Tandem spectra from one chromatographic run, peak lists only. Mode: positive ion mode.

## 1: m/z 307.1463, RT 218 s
very strong: 305.134
strong: 95.093 128.057 167.107 169.120 206.079 215.034 219.131 228.796 240.965 261.144 270.991 278.068 289.128 290.208 292.046 305.075 305.107
medium: 93.073 171.961 194.775 209.245

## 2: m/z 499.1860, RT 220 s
very strong: 499.193
medium: 125.059 151.042 206.065 215.154 226.098 267.155 276.084 279.151 307.152 325.109 341.146 345.043 373.128 423.114 457.142 477.562 485.274 492.447 494.888 496.772 497.282

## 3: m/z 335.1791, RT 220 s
very strong: 335.180
strong: 133.084 139.959 181.047 207.072 230.138 233.097 275.076 319.193 333.128 333.176
medium: 105.073 141.158 143.106 180.089 194.084 197.015 199.021 220.906 223.136 252.204 301.171

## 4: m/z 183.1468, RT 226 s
very strong: 156.139
medium: 94.934 97.972 100.933 110.039 113.965 125.989 128.879 141.958 143.876 149.130 149.980 151.143 159.976 163.114 181.052 183.149
weak: 94.955 157.135

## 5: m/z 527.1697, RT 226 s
very strong: 181.050
strong: 175.856 182.054 185.083 186.091 195.067 199.061 499.339 525.295
medium: 127.035 211.176 231.178 233.078 265.149 274.106 275.091 285.129 314.185 325.099 329.062 343.121 524.282

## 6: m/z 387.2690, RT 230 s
very strong: 205.130
strong: 151.039 188.111 353.154 377.180
medium: 121.065 136.083 137.025 175.073 205.080 222.090 232.123 240.099 245.046 249.031 257.166 269.173 275.129 311.095 323.192 369.133 385.174

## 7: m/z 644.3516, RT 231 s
very strong: 644.361
strong: 147.045 151.074 197.130 250.129 270.982 326.162 327.072 335.187 345.128 371.178 386.150 428.692 431.156 474.163 493.216 590.596 591.312 600.305 600.832 601.144 642.335

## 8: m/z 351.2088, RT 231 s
very strong: 151.088 189.123 215.093 221.083 233.052 255.130 293.139 349.195
strong: 77.894 122.949 131.004 163.118 178.926 242.932 248.096 258.105 259.142 265.149 319.774 335.374 349.081 349.118

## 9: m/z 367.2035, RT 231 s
very strong: 365.137
strong: 229.084 251.117 365.197
medium: 147.127 163.074 184.077 194.082 223.135 231.090 233.119 251.169 251.200 265.139 276.001 277.090 285.179 291.159 309.165 313.170 331.141 335.177

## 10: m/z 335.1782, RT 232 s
very strong: 335.181
strong: 122.035 137.062 138.066 242.197 275.056 296.797 302.180 333.170
medium: 169.105 190.066 207.138 209.093 211.061 225.150 291.149 293.143 316.231 318.170 325.020
weak: 167.079 223.127

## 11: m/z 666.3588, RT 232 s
very strong: 351.218 666.368
strong: 111.040 235.165 258.076 312.223 323.207 331.187 335.177 337.210 339.212 352.234 362.036 369.191 465.238 505.183 523.295 587.698 651.737 658.543 663.899 664.390

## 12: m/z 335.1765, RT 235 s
very strong: 119.083 141.073 162.057 191.173 193.093 200.171 207.126 211.075 243.081 253.036 253.065 259.065 269.195 271.178 273.978 279.973 300.135 316.231 317.233 333.127 333.170
strong: 269.091

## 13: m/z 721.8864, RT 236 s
very strong: 719.419 721.890
strong: 163.070 182.079 293.224 333.168 349.189 351.208 362.115 365.191 405.168 465.229 519.177 563.726 567.200 618.196 621.993 702.398 718.418 719.304 719.475 719.925

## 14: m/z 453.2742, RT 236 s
very strong: 451.265
medium: 126.061 128.071 143.104 175.073 232.129 235.074 235.116 243.078 267.152 351.219 361.127 361.812 363.780 372.099 383.191 404.335 412.743 413.171 420.131 432.359 433.240

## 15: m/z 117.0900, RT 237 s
very strong: 117.094
strong: 81.052
medium: 93.774 98.149 108.351 113.488

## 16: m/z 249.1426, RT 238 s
very strong: 105.071 135.061 155.018 165.996 227.087 229.209 231.066 233.158
strong: 141.007 147.113 160.117 179.107 187.109 212.936 231.172 247.088 247.125

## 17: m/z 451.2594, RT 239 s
very strong: 449.212 451.265
strong: 166.088 209.116 376.145 429.179 433.246 449.245
medium: 189.101 204.036 223.085 242.080 254.098 295.212 323.221 334.118 351.189 385.095 393.219 448.916 449.165 449.288

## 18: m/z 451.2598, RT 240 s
very strong: 161.071 449.221
strong: 104.961 151.076 167.069 199.082 231.036 233.082 237.110 240.945 249.146 258.153 285.166 337.005 347.121 361.173 379.813 398.279 432.231 434.257 435.174 448.790

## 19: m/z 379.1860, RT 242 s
very strong: 345.224 361.179 377.195
strong: 120.056 135.051 157.069 195.062 197.233 203.082 207.098 209.073 235.132 239.060 257.210 266.206 304.010 349.173 359.152 361.241 362.191 364.110 377.149

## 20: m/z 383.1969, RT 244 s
very strong: 270.075 306.050 320.086 340.217 381.185
strong: 163.042 169.053 173.101 181.083 182.079 199.150 207.057 239.088 252.811 281.133 293.139 306.172 347.179 358.127 364.182 368.231 381.681

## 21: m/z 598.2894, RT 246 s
very strong: 184.076 596.376
strong: 109.064 167.068 185.077 194.087 200.072 207.066 218.169 226.077 271.178 290.185 319.115 363.120 380.104 386.232 394.233 435.028 498.299 562.356 578.341 595.458

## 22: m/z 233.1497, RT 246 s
very strong: 107.055 107.086 130.040 139.045 173.054 203.079 207.078 218.160 231.129
strong: 135.063 157.009 195.101
medium: 194.937

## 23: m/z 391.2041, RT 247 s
very strong: 391.207
strong: 378.302 389.160
medium: 94.111 107.088 111.046 176.067 183.230 202.070 205.052 227.131 251.124 258.143 259.081 268.947 280.160 310.134 318.255 354.157 354.273 371.251 389.198

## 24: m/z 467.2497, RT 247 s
very strong: 465.252
strong: 449.253 465.214
medium: 121.098 126.074 151.078 171.096 195.098 199.127 229.070 256.129 287.098 295.160 306.179 311.067 311.232 323.081 351.178 409.232 420.163 451.253 461.703

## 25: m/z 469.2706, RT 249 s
very strong: 467.257 469.277
strong: 251.128 302.173 467.154
medium: 135.042 157.107 159.086 191.944 218.057 221.116 244.100 249.031 270.841 276.160 297.682 336.143 354.172 412.124 415.234 443.257 467.430

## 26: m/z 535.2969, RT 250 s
very strong: 265.145 289.179 327.132 408.966 425.048 436.208 436.665 456.066 511.545 514.186 514.263 520.974 533.319
strong: 167.071 295.153 307.137 347.157 365.197 433.238 475.298 515.302 517.169

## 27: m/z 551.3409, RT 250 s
very strong: 549.309
strong: 119.087 237.058 379.025 507.183 549.259
medium: 190.944 207.089 252.127 265.135 281.029 296.090 331.126 333.168 446.165 448.249 451.214 530.328 531.287 533.013 533.188 549.665

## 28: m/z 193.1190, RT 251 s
very strong: 193.121
strong: 135.050
medium: 111.983 125.057 129.055 136.059 136.080 139.054 150.131 158.996 161.063 166.881 167.043 167.986 173.101 175.975 191.063 191.143

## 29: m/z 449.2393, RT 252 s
very strong: 95.085 185.793 233.158 240.806 278.111 284.122 335.134 396.121 413.233 433.316 447.241
strong: 96.054 151.071 186.132 232.791 245.135 339.099 399.134 414.212 431.251 433.237 447.150

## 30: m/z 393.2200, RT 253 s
very strong: 393.224
strong: 217.115 217.139 278.069 307.058 348.201 378.291 391.176 391.218
medium: 134.103 189.139 191.113 191.148 279.208 287.217 299.116 337.104 347.191 374.198 375.229 375.258 377.188

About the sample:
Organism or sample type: Homo sapiens
Acquired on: maXis
Study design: Skin swabs from many body sites of two healthy volunteers were analysed by LC-MS/MS to map the molecular composition of the skin surface in 3D. Beauty products used by the subjects and blanks are also included.
Clinical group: healthy
Extract: ethanol-water (1:1)
Method: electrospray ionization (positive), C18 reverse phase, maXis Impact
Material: skin swab
Data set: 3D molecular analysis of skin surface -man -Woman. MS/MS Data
